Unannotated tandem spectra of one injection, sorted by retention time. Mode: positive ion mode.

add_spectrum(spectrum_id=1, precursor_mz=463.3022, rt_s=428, mz=np.array([184.0756, 283.2649, 294.3153, 297.2804, 415.1865, 433.1950, 451.2004, 463.3030]), intensity=np.array([7, 10, 15, 4, 4, 14, 6, 100]))

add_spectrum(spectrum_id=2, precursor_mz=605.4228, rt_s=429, mz=np.array([104.1075, 184.0734, 341.3083, 342.3104, 467.3356, 473.3094, 477.2329, 534.2642, 562.3124, 605.4238]), intensity=np.array([3, 26, 2, 3, 2, 2, 2, 2, 1, 100]))

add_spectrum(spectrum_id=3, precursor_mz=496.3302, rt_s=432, mz=np.array([95.0854, 164.1314, 184.0733, 244.0884, 258.1016, 283.2633, 284.2678, 285.2718, 297.2792, 298.2832, 299.2867, 299.9060, 402.8407, 416.3726, 450.8331, 496.3318]), intensity=np.array([2, 2, 5, 2, 3, 52, 8, 3, 100, 28, 2, 3, 3, 4, 2, 9]))

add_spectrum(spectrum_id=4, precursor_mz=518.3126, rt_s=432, mz=np.array([102.0922, 116.1069, 172.9532, 184.0728, 190.9634, 192.9538, 210.9707, 228.9779, 246.9906, 283.2638, 284.2655, 297.2799, 298.2821, 394.3282, 395.3376, 431.1921, 449.1971, 450.2049, 467.2070, 468.2062, 477.1965, 518.3139]), intensity=np.array([12, 12, 7, 8, 9, 6, 6, 20, 6, 62, 12, 100, 15, 15, 5, 6, 32, 6, 28, 7, 7, 46]))

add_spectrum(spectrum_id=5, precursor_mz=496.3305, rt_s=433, mz=np.array([155.0105, 164.1267, 178.1445, 184.0726, 244.0867, 258.0989, 283.2627, 284.2673, 285.2676, 297.2787, 298.2831, 299.2860, 416.3780, 417.3774, 467.2062, 496.3315]), intensity=np.array([2, 2, 3, 7, 3, 2, 84, 16, 3, 100, 27, 3, 2, 2, 2, 12]))

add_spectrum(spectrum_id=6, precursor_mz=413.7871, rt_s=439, mz=np.array([86.0984, 88.0771, 114.0919, 132.1022, 133.1062, 150.1131, 163.0159, 176.9902, 184.0737, 283.2639, 284.2671, 297.2802, 298.2804, 311.1989, 311.2947, 312.2982, 321.2135, 337.2085, 339.2195, 341.2364, 357.2350, 359.2485]), intensity=np.array([2, 4, 4, 59, 2, 5, 3, 2, 3, 100, 13, 12, 2, 2, 63, 9, 1, 2, 9, 3, 4, 1]))

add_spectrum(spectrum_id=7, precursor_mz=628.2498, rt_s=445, mz=np.array([184.0742, 274.0327, 311.2945, 312.2979, 341.2360, 342.2401, 359.2460, 360.2510, 424.3083, 504.2672, 505.2700, 522.2780, 523.2827, 532.3291, 533.3413, 548.2982, 625.0338, 628.2467]), intensity=np.array([6, 3, 100, 25, 8, 3, 12, 3, 11, 43, 14, 13, 4, 15, 4, 3, 5, 9]))

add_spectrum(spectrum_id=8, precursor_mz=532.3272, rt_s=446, mz=np.array([102.0931, 210.9608, 228.9711, 246.9793, 311.2949, 312.2978, 313.2056, 314.2099, 331.2159, 332.2216, 341.3026, 408.3452, 449.1891, 461.2714, 467.1949, 468.1974, 532.3298]), intensity=np.array([12, 8, 12, 15, 100, 20, 19, 5, 32, 8, 4, 11, 11, 9, 21, 7, 37]))

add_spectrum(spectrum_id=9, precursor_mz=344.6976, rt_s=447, mz=np.array([86.0974, 125.0012, 163.0162, 173.0470, 183.0646, 201.0828, 211.0646, 217.0723, 229.0731, 230.0770, 247.0859, 248.0886, 283.2651]), intensity=np.array([12, 12, 25, 7, 6, 7, 15, 11, 48, 6, 100, 10, 34]))

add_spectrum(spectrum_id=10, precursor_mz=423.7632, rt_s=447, mz=np.array([85.0297, 86.0986, 125.0005, 144.1031, 155.0119, 163.0159, 180.9612, 184.0761, 198.9660, 229.0730, 247.0836, 269.1057, 287.1147, 311.2939, 331.2158, 351.1830, 355.2140, 369.1955, 369.3022, 387.2083, 416.3106, 419.2552]), intensity=np.array([100, 8, 7, 13, 8, 19, 7, 12, 7, 9, 16, 17, 13, 16, 12, 33, 9, 33, 12, 28, 7, 11]))

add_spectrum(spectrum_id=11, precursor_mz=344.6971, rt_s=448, mz=np.array([86.0993, 124.9988, 154.9398, 163.0146, 181.0262, 184.0733, 194.0619, 199.0642, 201.0800, 211.0638, 217.0729, 221.0705, 229.0741, 247.0857, 248.0887, 283.2621, 284.2673]), intensity=np.array([11, 13, 5, 36, 8, 20, 5, 9, 6, 12, 8, 6, 49, 100, 8, 24, 7]))

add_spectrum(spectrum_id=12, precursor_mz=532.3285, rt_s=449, mz=np.array([102.0920, 142.0842, 146.9721, 222.0405, 311.2947, 312.2978, 313.3010, 359.2473, 408.3453, 409.3485, 430.3904, 504.2664, 532.3281]), intensity=np.array([11, 2, 1, 2, 100, 24, 3, 1, 6, 1, 1, 1, 30]))

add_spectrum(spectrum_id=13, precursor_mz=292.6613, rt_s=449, mz=np.array([95.0873, 97.1012, 102.0906, 109.9910, 120.9274, 128.0027, 128.0380, 144.0320, 146.0121, 146.0493, 156.0348, 158.0482, 162.0441, 164.0252, 164.0606, 174.0430, 175.0492, 176.0598, 177.0639, 182.0704, 192.0556, 194.0697]), intensity=np.array([3, 3, 4, 7, 4, 15, 3, 6, 13, 15, 21, 33, 8, 3, 12, 38, 3, 100, 3, 8, 38, 60]))

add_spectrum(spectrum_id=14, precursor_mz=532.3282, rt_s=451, mz=np.array([102.0917, 142.0842, 146.9717, 222.0407, 311.2946, 312.2977, 313.3011, 408.3446, 409.3497, 532.3282]), intensity=np.array([11, 2, 1, 2, 100, 22, 3, 6, 2, 27]))

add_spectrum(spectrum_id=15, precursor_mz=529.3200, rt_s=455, mz=np.array([102.0917, 142.0843, 146.9725, 222.0406, 311.2944, 312.2979, 313.2995, 408.3446]), intensity=np.array([12, 2, 1, 3, 100, 14, 1, 6]))

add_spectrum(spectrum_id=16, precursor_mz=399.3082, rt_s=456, mz=np.array([184.0726, 217.1030, 283.2645, 297.2796, 298.2858, 303.1740, 311.1856, 311.2942, 312.2969, 329.2053, 335.1887, 379.3049, 399.3079]), intensity=np.array([2, 1, 3, 7, 2, 1, 1, 11, 2, 2, 1, 2, 100]))

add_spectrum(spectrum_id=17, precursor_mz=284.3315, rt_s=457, mz=np.array([267.1659, 284.3314]), intensity=np.array([5, 100]))

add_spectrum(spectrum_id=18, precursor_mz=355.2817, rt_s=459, mz=np.array([285.1747, 297.2812, 303.1833, 304.1850, 317.1815, 335.1944, 355.2830]), intensity=np.array([10, 10, 23, 5, 9, 11, 100]))

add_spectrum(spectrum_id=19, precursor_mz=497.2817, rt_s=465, mz=np.array([158.9647, 184.0726, 311.2938, 385.1502, 441.2178, 442.2151, 497.2791]), intensity=np.array([5, 13, 7, 6, 17, 11, 100]))

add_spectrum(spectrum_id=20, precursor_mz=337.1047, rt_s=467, mz=np.array([293.1796, 294.1836, 311.1886, 312.1941, 329.1988, 330.2048, 337.1054]), intensity=np.array([22, 5, 100, 21, 59, 17, 7]))

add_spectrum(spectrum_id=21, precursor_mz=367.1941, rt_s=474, mz=np.array([105.0027, 123.0137, 169.0556, 197.0524, 215.0611, 227.0600, 227.0854, 267.0940, 300.8861, 311.2971, 312.3099, 338.2411, 356.2456, 367.1947]), intensity=np.array([4, 3, 3, 4, 5, 4, 3, 4, 4, 45, 4, 8, 4, 100]))

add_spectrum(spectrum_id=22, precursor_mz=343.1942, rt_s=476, mz=np.array([123.0106, 129.9935, 141.0207, 171.0329, 175.0802, 181.0513, 183.0684, 193.0529, 201.0399, 202.0515, 211.0653, 215.0549, 229.0752, 241.0703, 263.0963, 281.1065, 283.2610, 343.1938]), intensity=np.array([2, 3, 3, 3, 2, 2, 2, 2, 2, 2, 5, 2, 5, 2, 2, 3, 2, 100]))

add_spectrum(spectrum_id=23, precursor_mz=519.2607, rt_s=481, mz=np.array([184.0765, 307.1130, 363.1657, 402.8478, 467.1595, 516.3604, 517.3288, 517.3720, 519.2609]), intensity=np.array([5, 3, 4, 5, 3, 5, 2, 2, 100]))

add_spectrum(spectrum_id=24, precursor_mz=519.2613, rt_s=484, mz=np.array([149.0743, 184.0738, 261.1043, 337.2061, 341.2410, 359.2469, 363.1730, 517.3000, 519.2622]), intensity=np.array([8, 8, 6, 8, 7, 7, 7, 8, 100]))

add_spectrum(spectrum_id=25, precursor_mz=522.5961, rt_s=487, mz=np.array([184.0732, 322.8639, 519.2594, 520.2664, 522.5980]), intensity=np.array([5, 2, 5, 4, 100]))

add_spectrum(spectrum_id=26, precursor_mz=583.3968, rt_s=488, mz=np.array([184.0728, 337.2072, 478.3335, 519.2574, 583.3942]), intensity=np.array([4, 3, 4, 6, 100]))

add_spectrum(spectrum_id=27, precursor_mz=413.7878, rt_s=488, mz=np.array([86.0984, 119.0827, 125.0016, 163.0178, 172.9515, 181.0258, 184.0732, 216.9833, 311.2953, 312.2970, 313.2974, 321.2092, 325.3122, 331.2153, 337.2033, 339.2217, 340.2252, 341.2298, 357.2296, 359.2420]), intensity=np.array([5, 2, 6, 8, 2, 2, 5, 2, 100, 27, 4, 2, 3, 4, 4, 28, 7, 3, 9, 6]))

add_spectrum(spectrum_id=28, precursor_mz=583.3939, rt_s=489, mz=np.array([184.0741, 402.8453, 519.2594, 558.0200, 581.3284, 583.3962]), intensity=np.array([6, 4, 5, 7, 4, 100]))

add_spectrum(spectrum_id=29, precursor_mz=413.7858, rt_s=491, mz=np.array([86.0972, 125.0001, 163.0152, 180.9602, 184.0741, 216.9795, 283.2654, 300.8853, 311.2950, 312.2983, 313.3041, 321.2088, 331.2169, 338.2122, 339.2196, 340.2225, 341.2323, 351.1941, 357.2335, 358.2312, 359.2389, 369.2003]), intensity=np.array([4, 4, 7, 3, 11, 3, 3, 3, 100, 23, 4, 9, 5, 4, 39, 7, 3, 4, 12, 4, 4, 4]))

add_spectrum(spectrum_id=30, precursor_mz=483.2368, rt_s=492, mz=np.array([142.9386, 144.9353, 329.2448, 483.2378]), intensity=np.array([69, 3, 3, 100]))

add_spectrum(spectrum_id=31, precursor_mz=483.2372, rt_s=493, mz=np.array([142.9388, 144.9354, 160.9482, 329.2456, 341.3019, 483.2368]), intensity=np.array([87, 4, 4, 3, 5, 100]))

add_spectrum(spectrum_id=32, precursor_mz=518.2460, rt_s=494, mz=np.array([184.0734, 210.9600, 228.9719, 246.9822, 323.2219, 341.2389, 342.2344, 359.2491, 360.2456, 363.1675, 402.8455, 415.2742, 477.2176, 495.2332, 515.3791, 516.3983]), intensity=np.array([17, 47, 33, 36, 15, 66, 17, 100, 15, 15, 14, 13, 21, 29, 22, 14]))

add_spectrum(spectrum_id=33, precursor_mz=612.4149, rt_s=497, mz=np.array([609.4062, 610.4178, 612.4158]), intensity=np.array([2, 2, 100]))

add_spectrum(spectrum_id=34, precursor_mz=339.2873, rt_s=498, mz=np.array([239.2411, 295.1969, 313.2055, 314.2068, 331.2173, 332.2191, 337.1059, 339.2859]), intensity=np.array([5, 12, 50, 9, 100, 33, 17, 11]))

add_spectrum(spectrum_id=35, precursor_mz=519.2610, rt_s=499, mz=np.array([184.0738, 270.3146, 359.2435, 516.3987, 517.3483, 517.3907, 519.2627]), intensity=np.array([1, 1, 2, 2, 1, 2, 100]))

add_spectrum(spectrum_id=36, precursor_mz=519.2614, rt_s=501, mz=np.array([184.0741, 246.9823, 270.3144, 313.0922, 331.2101, 342.2493, 359.2474, 495.2234, 516.3429, 516.3964, 517.4022, 519.2615]), intensity=np.array([2, 1, 2, 1, 1, 1, 3, 1, 1, 5, 2, 100]))

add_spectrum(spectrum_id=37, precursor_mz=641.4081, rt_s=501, mz=np.array([184.0748, 283.2634, 301.2099, 311.2971, 606.3964, 638.3853, 638.4695, 639.3925, 641.4080]), intensity=np.array([2, 1, 1, 1, 2, 2, 1, 27, 100]))

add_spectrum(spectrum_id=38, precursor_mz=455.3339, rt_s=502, mz=np.array([85.0313, 311.2948, 325.3126, 339.3264, 340.3306, 452.3708, 453.3589, 455.3355]), intensity=np.array([3, 3, 10, 100, 13, 3, 3, 43]))

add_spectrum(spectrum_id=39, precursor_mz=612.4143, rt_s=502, mz=np.array([184.0710, 340.2898, 483.2293, 573.4153, 610.3058, 612.4163]), intensity=np.array([4, 3, 3, 3, 3, 100]))

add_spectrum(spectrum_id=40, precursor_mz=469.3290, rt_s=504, mz=np.array([183.0417, 184.0764, 341.3070, 466.2440, 467.3152, 469.3297]), intensity=np.array([49, 37, 62, 30, 31, 100]))

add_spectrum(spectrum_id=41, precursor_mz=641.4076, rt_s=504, mz=np.array([184.0725, 257.1684, 283.2637, 301.2139, 311.2985, 312.2958, 460.8178, 556.3615, 606.3962, 638.3774, 639.3937, 641.4081]), intensity=np.array([3, 1, 1, 4, 1, 1, 1, 1, 2, 2, 20, 100]))

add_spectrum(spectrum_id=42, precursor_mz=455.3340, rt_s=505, mz=np.array([311.2960, 325.3125, 339.2883, 339.3263, 340.3327, 341.3088, 455.3387]), intensity=np.array([50, 25, 9, 100, 11, 6, 51]))

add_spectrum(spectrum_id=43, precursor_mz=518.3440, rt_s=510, mz=np.array([341.2312, 359.2529, 515.3911, 516.3334, 516.4004, 518.3464]), intensity=np.array([13, 13, 12, 8, 11, 100]))

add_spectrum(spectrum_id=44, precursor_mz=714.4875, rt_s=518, mz=np.array([119.0882, 184.0734, 280.1941, 311.2927, 361.2737, 362.2791, 714.4847]), intensity=np.array([4, 37, 15, 5, 43, 8, 100]))

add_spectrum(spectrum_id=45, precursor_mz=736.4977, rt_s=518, mz=np.array([86.0943, 119.0877, 164.0071, 184.0735, 185.0780, 302.1742, 385.2733, 386.2751, 459.2458, 481.2286, 593.4570, 734.4485, 734.5754, 736.4977]), intensity=np.array([3, 4, 4, 100, 8, 12, 10, 4, 4, 3, 8, 4, 8, 40]))

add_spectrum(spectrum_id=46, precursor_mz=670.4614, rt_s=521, mz=np.array([184.0748, 283.2642, 284.2668, 311.2969, 312.2993, 512.7235, 667.4246, 668.6171, 670.4597]), intensity=np.array([15, 58, 13, 54, 12, 4, 3, 22, 100]))

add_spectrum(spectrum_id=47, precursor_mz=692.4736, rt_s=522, mz=np.array([184.0741, 311.2282, 311.2948, 312.3019, 689.5298, 690.4502, 692.4760]), intensity=np.array([29, 5, 100, 11, 6, 6, 89]))

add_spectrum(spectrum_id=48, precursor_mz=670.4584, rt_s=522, mz=np.array([184.0730, 280.1919, 283.2631, 284.2637, 311.2965, 312.2971, 668.6233, 670.4580]), intensity=np.array([7, 2, 30, 7, 32, 7, 15, 100]))

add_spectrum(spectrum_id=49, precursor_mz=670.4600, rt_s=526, mz=np.array([175.1344, 184.0716, 226.9527, 280.1909, 283.2625, 284.2672, 285.2684, 311.2955, 312.2981, 668.6205, 670.4595]), intensity=np.array([1, 4, 1, 1, 17, 5, 1, 17, 5, 6, 100]))

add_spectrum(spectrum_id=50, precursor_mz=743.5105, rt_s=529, mz=np.array([184.0737, 185.0772, 558.4791, 741.5534, 743.5082]), intensity=np.array([100, 4, 2, 2, 46]))

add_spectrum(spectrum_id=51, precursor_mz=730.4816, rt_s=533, mz=np.array([146.9812, 184.0742, 185.0792, 529.4214, 675.4076, 699.4767, 727.4479, 728.4835, 730.4789]), intensity=np.array([5, 100, 5, 4, 4, 10, 10, 12, 66]))

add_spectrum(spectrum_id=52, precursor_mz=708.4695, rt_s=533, mz=np.array([184.0734, 185.0761, 530.4590, 567.4333, 654.4446, 705.4791, 706.4756, 708.4680]), intensity=np.array([53, 3, 4, 2, 3, 3, 6, 100]))

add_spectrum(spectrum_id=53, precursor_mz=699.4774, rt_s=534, mz=np.array([117.0901, 148.9970, 184.0748, 226.9516, 288.9212, 311.2193, 311.2961, 312.2988, 313.2990, 664.4460, 664.9444, 665.4435, 696.4408, 696.6526, 697.4125, 697.5491, 697.6549, 699.4811]), intensity=np.array([1, 1, 9, 3, 2, 1, 100, 16, 3, 4, 2, 2, 2, 25, 2, 1, 12, 54]))

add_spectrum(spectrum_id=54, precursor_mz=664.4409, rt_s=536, mz=np.array([133.0869, 184.0725, 283.2627, 309.2810, 311.2951, 312.2961, 313.2723, 361.2815, 409.2556, 596.2923, 645.0961, 661.3815, 661.4739, 662.4100, 662.4818, 664.4406]), intensity=np.array([2, 3, 18, 1, 19, 2, 2, 1, 1, 1, 1, 2, 6, 2, 3, 100]))

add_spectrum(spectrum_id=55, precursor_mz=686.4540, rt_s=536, mz=np.array([184.0736, 284.2644, 297.2797, 298.2752, 311.2971, 312.2988, 339.2920, 563.3792, 619.4067, 683.3879, 683.4479, 683.6376, 683.7775, 684.1115, 684.4175, 684.4590, 684.6433, 686.4542]), intensity=np.array([33, 3, 14, 5, 11, 10, 12, 3, 3, 3, 17, 8, 4, 3, 5, 10, 6, 100]))

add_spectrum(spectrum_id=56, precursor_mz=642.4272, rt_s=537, mz=np.array([83.0869, 133.0864, 144.0776, 184.0761, 335.2593, 362.8605, 390.8553, 642.4259]), intensity=np.array([1, 1, 1, 2, 2, 1, 2, 100]))

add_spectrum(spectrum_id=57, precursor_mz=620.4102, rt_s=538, mz=np.array([289.9416, 290.9289, 291.9410, 311.9495, 331.9527, 333.9487, 351.9602, 393.9681, 395.9661, 413.9754, 415.9721, 455.9897, 457.9827, 475.9966, 477.9904, 478.9892, 540.0077, 541.0095, 558.0171, 559.0145, 617.4569, 620.4135]), intensity=np.array([3, 3, 2, 2, 6, 2, 5, 11, 3, 8, 8, 11, 3, 11, 24, 4, 56, 6, 23, 2, 3, 100]))

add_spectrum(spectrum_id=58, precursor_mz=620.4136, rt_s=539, mz=np.array([184.0751, 269.9379, 289.9469, 320.2917, 329.9544, 331.9509, 351.9583, 353.9531, 373.9704, 393.9692, 413.9784, 415.9697, 455.9851, 457.9841, 475.9942, 476.9977, 477.9888, 540.0079, 541.0113, 558.0173, 617.4460, 620.4132]), intensity=np.array([4, 3, 4, 4, 3, 6, 4, 4, 3, 12, 11, 9, 10, 4, 16, 3, 25, 71, 8, 23, 4, 100]))

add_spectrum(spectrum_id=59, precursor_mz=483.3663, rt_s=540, mz=np.array([483.3693]), intensity=np.array([100]))

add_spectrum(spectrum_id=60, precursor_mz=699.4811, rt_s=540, mz=np.array([184.0741, 226.9520, 311.2167, 311.2953, 312.2985, 313.3050, 329.2440, 664.4390, 664.9419, 696.5582, 696.6511, 697.6573, 699.4786]), intensity=np.array([3, 1, 2, 100, 28, 3, 1, 3, 2, 1, 23, 16, 47]))

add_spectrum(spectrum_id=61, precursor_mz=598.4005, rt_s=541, mz=np.array([133.0889, 329.2449, 595.3822, 596.2922, 596.3661, 596.3992, 598.4020]), intensity=np.array([1, 2, 2, 2, 2, 2, 100]))

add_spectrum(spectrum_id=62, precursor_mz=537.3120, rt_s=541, mz=np.array([284.3237, 534.3209, 535.3284, 537.3126]), intensity=np.array([5, 19, 18, 100]))

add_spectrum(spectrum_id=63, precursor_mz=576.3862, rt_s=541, mz=np.array([89.0615, 133.0871, 166.0910, 216.1447, 506.3696, 537.3118, 573.4444, 576.3873]), intensity=np.array([2, 1, 1, 2, 1, 3, 1, 100]))

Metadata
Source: Mus musculus
Acquired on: impact
Preparation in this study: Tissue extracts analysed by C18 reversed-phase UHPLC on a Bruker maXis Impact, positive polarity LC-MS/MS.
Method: C18 RP-UHPLC positive maXis Impact
Material: vagina
Treatment: GBS colonization
Keywords: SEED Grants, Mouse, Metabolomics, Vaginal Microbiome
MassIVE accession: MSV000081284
